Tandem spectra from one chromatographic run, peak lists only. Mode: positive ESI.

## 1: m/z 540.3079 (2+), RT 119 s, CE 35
strong (>30%): 200.1393 215.1390 283.2631 340.3209
medium (5-30%): 86.0970 102.0917 123.1170 141.1023 155.1179 183.1130 183.1493 195.1129 202.1077 211.1440 216.1429 228.1346 308.1966 341.3243 391.2343 537.3037 620.3389 638.3508

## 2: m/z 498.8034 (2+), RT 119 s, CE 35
strong (>30%): 123.1171 202.1074 216.1231 391.7434
medium (5-30%): 70.0658 81.0705 84.0814 89.0603 102.0917 115.0393 133.0861 159.0653 184.1333 215.1391 284.1852 284.6831 285.1819 291.1930 392.2450 485.2854 498.8036 699.4067

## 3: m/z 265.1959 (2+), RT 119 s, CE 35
strong (>30%): 81.0705 95.0859 102.0918 123.1172 146.1177 193.1388 202.1070 215.1518 265.1961 346.2232
medium (5-30%): 57.0707 69.0706 83.0861 97.1017 109.1014 135.1168 145.0497 203.8274 247.2422 283.0308 304.8690 389.2645

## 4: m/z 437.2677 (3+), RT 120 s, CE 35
strong (>30%): 123.1170 143.0943 202.1074 216.1232
medium (5-30%): 102.0917 145.0495 159.0652 184.1333 210.1855 215.1155 245.1492 246.1336 265.1598 284.1854 284.5175 284.6831 285.1810 346.1505 365.8947 366.2300 437.2689 485.2859

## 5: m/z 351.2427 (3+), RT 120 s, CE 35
strong (>30%): 102.0918 123.1170 143.0942 159.0653 193.1386 202.1074
medium (5-30%): 81.0705 84.0814 145.0495 184.1336 184.1695 202.5621 216.1228 227.1392 245.1494 284.1851 284.6836 302.1963 304.8709 317.8810 334.7276 351.2428

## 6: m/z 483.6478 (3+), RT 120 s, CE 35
strong (>30%): 123.1170 202.1074 215.1390 216.1231 272.1603 284.1855 284.6832
medium (5-30%): 102.0918 133.0861 143.0941 145.0497 155.0816 184.1332 285.1811 324.2164 334.7276 391.7432 412.2721 412.6067 483.6469 485.2863 585.3740

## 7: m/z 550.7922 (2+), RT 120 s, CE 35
strong (>30%): 230.1136 337.2234
medium (5-30%): 133.0609 136.0758 155.0815 183.1493 213.0870 217.1336 231.1172 235.1441 240.1706 245.1283 252.1341 263.1388 327.0782 338.2266 365.2185 383.1405 439.2032 495.2657 594.3240 609.3398

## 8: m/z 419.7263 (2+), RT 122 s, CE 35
strong (>30%): 70.0658 230.1136
medium (5-30%): 72.0814 86.0969 120.0810 123.1169 133.0608 145.0607 149.0232 155.0816 183.1492 202.1073 213.0869 216.1229 217.1353 231.1163 240.1706 245.1289 252.1341 312.7140 337.2233 365.2191

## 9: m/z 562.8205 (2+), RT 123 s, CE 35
strong (>30%): 229.1546 253.1294
medium (5-30%): 86.0970 104.0532 110.0716 120.0810 136.0758 156.0769 171.1492 185.0920 199.1077 203.1026 217.1335 227.1027 229.1183 230.1584 235.1188 245.1280 342.1811 344.1812 455.2650 583.3238

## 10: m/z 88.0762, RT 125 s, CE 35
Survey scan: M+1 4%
strong (>30%): 88.0762
weak (<5%): 70.0659

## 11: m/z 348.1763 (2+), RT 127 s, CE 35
strong (>30%): 72.0814 86.0970 173.1285 189.0870 201.1233 217.0820
medium (5-30%): 60.0451 70.0658 84.0450 102.0554 110.0716 116.0709 126.0551 130.0499 132.1019 136.0619 147.0764 154.0499 157.0972 171.0764 197.1285 313.2731

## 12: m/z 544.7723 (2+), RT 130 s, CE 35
strong (>30%): 86.0606 86.0970 120.0810 127.0867 129.1023 143.0816 155.0815 171.0764 177.1022 187.1077 215.1390 230.1132 244.1290 244.1655 442.7269 443.2281
medium (5-30%): 84.0813 242.1134 301.1868 372.2242 528.3132 643.3403

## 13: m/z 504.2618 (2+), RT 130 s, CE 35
strong (>30%): 70.0658 127.0867 129.1023 155.0815 187.1077 244.1290
medium (5-30%): 72.0814 84.0813 86.0606 86.0969 110.0716 120.0810 143.0815 147.0764 171.0764 203.1028 217.1183 229.1544 242.1134 268.1288 467.3475 509.2350

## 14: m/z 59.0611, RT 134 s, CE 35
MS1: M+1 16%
strong (>30%): 59.0611
weak (<5%): 56.9472

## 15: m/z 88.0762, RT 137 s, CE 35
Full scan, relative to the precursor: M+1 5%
strong (>30%): 88.0762
weak (<5%): 55.0550 64.9068 70.0659 72.0451

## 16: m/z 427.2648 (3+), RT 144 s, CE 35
strong (>30%): 123.1171 143.0942 202.1074 216.1231 229.0015
medium (5-30%): 145.0496 159.0654 184.1335 213.0068 214.9855 215.1392 244.1292 250.1544 265.0743 281.0687 284.1860 284.5173 284.6833 285.1802 355.8909 356.2260 485.2863

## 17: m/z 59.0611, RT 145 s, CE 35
strong (>30%): 59.0612
weak (<5%): 57.7234 58.0659

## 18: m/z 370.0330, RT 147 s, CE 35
strong (>30%): 143.0941 156.0769 202.1074 216.1231 284.6835
medium (5-30%): 145.0496 159.0654 166.0862 184.1331 203.1107 213.0983 227.1390 228.1229 243.1462 245.1495 250.1542 270.1197 270.1440 284.1853 285.1820 324.2164 352.3207

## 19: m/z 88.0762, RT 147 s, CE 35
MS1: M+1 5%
strong (>30%): 88.0762
weak (<5%): 54.9524 70.0658 72.0450

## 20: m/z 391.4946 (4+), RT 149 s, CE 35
strong (>30%): 149.0234 202.1074
medium (5-30%): 123.1171 143.0942 145.0497 159.0654 167.0339 184.1334 216.1231 250.1545 284.6834
weak (<5%): 120.0810 150.0266 203.1106 227.1389 245.1493 284.1865 284.5174 285.1821 355.1863 416.2280 485.2856

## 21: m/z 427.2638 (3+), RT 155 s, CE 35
strong (>30%): 123.1170 143.0941 202.1074 216.1231 229.0014 244.1292
medium (5-30%): 145.0496 159.0653 184.1334 203.1114 214.9859 215.1390 245.1499 250.1544 284.1854 284.5172 284.6830 285.1823 297.0644 324.2164 355.8904 485.2857

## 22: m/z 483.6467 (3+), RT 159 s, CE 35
strong (>30%): 123.1170 202.1074 216.1231
medium (5-30%): 102.0918 143.0937 145.0496 159.0652 184.1331 184.1694 187.1076 244.1288 245.1494 283.2633 284.1854 284.6828 285.1841 324.2157 334.7271 340.3198 412.2722 483.6448 485.2858

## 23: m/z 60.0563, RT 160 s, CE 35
strong (>30%): 60.0564
medium (5-30%): 59.0611

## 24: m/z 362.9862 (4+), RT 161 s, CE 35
strong (>30%): 123.1171 143.0942 202.1075 256.2635 300.2897
medium (5-30%): 102.0918 114.5654 120.0577 132.1019 145.0497 184.1334 193.1386 216.1228 245.1498 250.1538 283.2634 284.1859 284.6834 285.1818 301.2931 302.1964 340.3206

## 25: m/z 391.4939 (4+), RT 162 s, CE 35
strong (>30%): 149.0234 202.1074
medium (5-30%): 123.1170 132.1019 143.0942 145.0496 150.0265 159.0654 167.0339 184.1333 216.1231 250.1545 284.1859 284.6832 285.1826 416.2274
weak (<5%): 114.5654 245.1498 324.2171 329.3246 355.1861 485.2845

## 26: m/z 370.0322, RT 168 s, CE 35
strong (>30%): 143.0942 202.1073 216.1230
medium (5-30%): 132.1020 143.5958 145.0498 156.0768 159.0653 184.1333 203.1107 227.1394 228.1230 245.1497 250.1542 283.2629 284.1864 284.5176 284.6835 285.1828 324.2160 327.2282 355.0697

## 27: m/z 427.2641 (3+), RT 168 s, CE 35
strong (>30%): 123.1170 143.0942 202.1074 216.1230
medium (5-30%): 102.0916 145.0497 159.0653 184.1333 214.9856 215.1391 229.0015 244.1293 245.1499 250.1545 284.1858 284.6830 285.1818 304.8759 324.2171 355.8907 416.2278 485.2856

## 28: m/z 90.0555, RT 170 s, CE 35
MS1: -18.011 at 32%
strong (>30%): 72.0815
medium (5-30%): 59.9802 72.0450

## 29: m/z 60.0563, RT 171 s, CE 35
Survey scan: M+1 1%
strong (>30%): 60.0564
medium (5-30%): 59.0611

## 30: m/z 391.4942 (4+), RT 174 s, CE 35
strong (>30%): 149.0234 202.1074
medium (5-30%): 123.1170 132.1020 143.0941 145.0497 150.0270 159.0654 167.0340 184.1331 216.1231 250.1543 284.1849 284.6827 285.1825 307.1661 355.1858
weak (<5%): 245.1493 250.6562 324.2167 329.3246 355.8907

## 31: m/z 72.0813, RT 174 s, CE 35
strong (>30%): 55.0550 72.0815
medium (5-30%): 56.0503 57.0581
weak (<5%): 51.8522 53.0394 57.6808

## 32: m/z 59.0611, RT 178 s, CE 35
strong (>30%): 59.0611

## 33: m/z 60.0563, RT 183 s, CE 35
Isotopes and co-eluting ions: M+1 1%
strong (>30%): 60.0564
medium (5-30%): 59.0611

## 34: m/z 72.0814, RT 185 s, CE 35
strong (>30%): 55.0550 57.0581 72.0815
medium (5-30%): 56.0503
weak (<5%): 53.0394 70.0656

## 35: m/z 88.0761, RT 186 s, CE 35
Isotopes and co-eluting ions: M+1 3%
strong (>30%): 88.0762
medium (5-30%): 70.0658

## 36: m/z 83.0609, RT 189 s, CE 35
strong (>30%): 83.0610
weak (<5%): 56.0502 60.9435 69.9864 69.9937 72.8942 72.9779 73.0346 76.0741

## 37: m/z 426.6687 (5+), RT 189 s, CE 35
strong (>30%): 202.1074 216.1231
medium (5-30%): 159.0653 184.1332 203.1109 215.1389 227.1390 228.1231 229.0018 245.1497 250.1543 284.1855 284.5173 284.6835 285.1823 324.2164 327.2279 355.8901 384.7348 385.2379 416.2273 485.2870

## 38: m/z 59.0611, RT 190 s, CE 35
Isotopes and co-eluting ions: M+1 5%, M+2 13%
strong (>30%): 59.0611
weak (<5%): 51.9768 52.9655 55.6947

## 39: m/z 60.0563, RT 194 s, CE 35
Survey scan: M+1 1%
strong (>30%): 60.0564
medium (5-30%): 59.0611

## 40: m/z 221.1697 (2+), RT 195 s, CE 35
strong (>30%): 58.0659 102.0918 123.1169 140.1432 171.1255 202.1078 221.1696 258.1700
medium (5-30%): 67.0550 74.0607 81.0704 85.0653 119.0496 142.5967 151.1098 175.0871 176.1072 178.1225 184.0967 301.2121 302.1964 304.8717

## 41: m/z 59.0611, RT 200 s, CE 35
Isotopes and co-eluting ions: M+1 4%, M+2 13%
strong (>30%): 59.0611

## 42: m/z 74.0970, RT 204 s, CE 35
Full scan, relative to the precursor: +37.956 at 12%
strong (>30%): 56.0503 74.0971
medium (5-30%): 57.0455 57.0536
weak (<5%): 51.5405 53.7388 54.5484 57.0343 62.4508 62.8986 67.2091 67.3531 68.7806 69.8373 70.0521 70.0755 70.1791 70.2605 72.1121 72.1823

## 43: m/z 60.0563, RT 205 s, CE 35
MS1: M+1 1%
strong (>30%): 60.0564
medium (5-30%): 59.0612
weak (<5%): 60.0298

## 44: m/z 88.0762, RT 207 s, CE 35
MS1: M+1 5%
strong (>30%): 88.0762
medium (5-30%): 70.0657
weak (<5%): 59.9547 59.9838 76.0985

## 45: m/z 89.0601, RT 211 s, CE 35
strong (>30%): 70.0658
medium (5-30%): 79.1124 86.9868

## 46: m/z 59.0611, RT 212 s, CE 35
strong (>30%): 59.0611
weak (<5%): 55.7069 56.3568

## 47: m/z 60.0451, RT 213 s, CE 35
strong (>30%): 60.0564
medium (5-30%): 59.0612 60.0452
weak (<5%): 60.0817 60.0833

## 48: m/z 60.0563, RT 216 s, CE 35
strong (>30%): 60.0564
medium (5-30%): 59.0612 60.0452
weak (<5%): 60.0817

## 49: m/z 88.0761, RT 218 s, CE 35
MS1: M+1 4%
strong (>30%): 88.0762
medium (5-30%): 70.0658
weak (<5%): 71.0498 73.0368

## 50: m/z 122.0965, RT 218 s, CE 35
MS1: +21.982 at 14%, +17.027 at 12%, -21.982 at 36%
strong (>30%): 122.0966
weak (<5%): 107.0732

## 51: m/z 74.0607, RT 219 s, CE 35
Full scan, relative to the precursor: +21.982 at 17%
strong (>30%): 56.0503 74.0607
medium (5-30%): 57.0455
weak (<5%): 51.1782 53.6975 55.3943 55.5350 55.6037 55.6695 59.9025 59.9636 66.4489 70.2002 70.2271

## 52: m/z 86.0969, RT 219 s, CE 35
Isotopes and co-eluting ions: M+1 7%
strong (>30%): 69.0342 69.0706 86.0970
medium (5-30%): 58.0659 67.0937

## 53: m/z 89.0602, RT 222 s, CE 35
strong (>30%): 70.0660
medium (5-30%): 59.8902 72.0451 72.8953 73.0744

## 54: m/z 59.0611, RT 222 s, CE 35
strong (>30%): 59.0611
weak (<5%): 53.5252 53.5973 55.4865 55.6189 55.6400

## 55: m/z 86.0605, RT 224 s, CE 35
strong (>30%): 86.0606
medium (5-30%): 69.0706
weak (<5%): 56.0503 57.0582 58.0660 59.9559 68.0503 69.0342

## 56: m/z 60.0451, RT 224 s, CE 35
strong (>30%): 60.0452 60.0564
medium (5-30%): 59.0611

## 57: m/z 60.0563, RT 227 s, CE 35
strong (>30%): 60.0452 60.0564
medium (5-30%): 59.0611

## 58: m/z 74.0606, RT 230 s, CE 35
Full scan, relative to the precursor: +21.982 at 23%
strong (>30%): 56.0502 74.0607
medium (5-30%): 57.0536
weak (<5%): 51.7322 53.5351 53.6765 56.1995 57.0455 57.6204 57.7348 59.8682 62.1964 69.4299

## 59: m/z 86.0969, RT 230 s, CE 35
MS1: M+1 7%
strong (>30%): 69.0342 69.0706 86.0969
medium (5-30%): 58.0659 66.9934 69.9890 70.0114 70.0213 70.0658 83.0151

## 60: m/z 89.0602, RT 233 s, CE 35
strong (>30%): 70.0658
medium (5-30%): 72.0451

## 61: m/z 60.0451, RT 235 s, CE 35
strong (>30%): 60.0451
weak (<5%): 50.3202 55.6381

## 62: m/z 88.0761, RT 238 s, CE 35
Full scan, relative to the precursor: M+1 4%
strong (>30%): 88.0762
medium (5-30%): 70.0658
weak (<5%): 59.9799

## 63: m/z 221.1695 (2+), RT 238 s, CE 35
strong (>30%): 58.0659 102.0917 123.1170 171.1253 202.1074 221.1697 258.1700
medium (5-30%): 57.0707 62.0608 81.0705 84.0814 85.0653 140.1434 142.5965 151.1095 171.6271 176.1069 193.1382 259.1733 301.2120 302.1966 380.2794

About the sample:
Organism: Bacteroides fragilis
Instrument: Thermo Q-Exactive HF
Preparation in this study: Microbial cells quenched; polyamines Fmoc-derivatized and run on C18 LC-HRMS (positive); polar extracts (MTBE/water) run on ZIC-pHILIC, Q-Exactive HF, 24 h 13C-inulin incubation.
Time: 24 h
Material: microbial cells
Method: HILIC-HRMS
Treatment: 13C-labelled inulin tracer
Strain: ATCC 25285
Data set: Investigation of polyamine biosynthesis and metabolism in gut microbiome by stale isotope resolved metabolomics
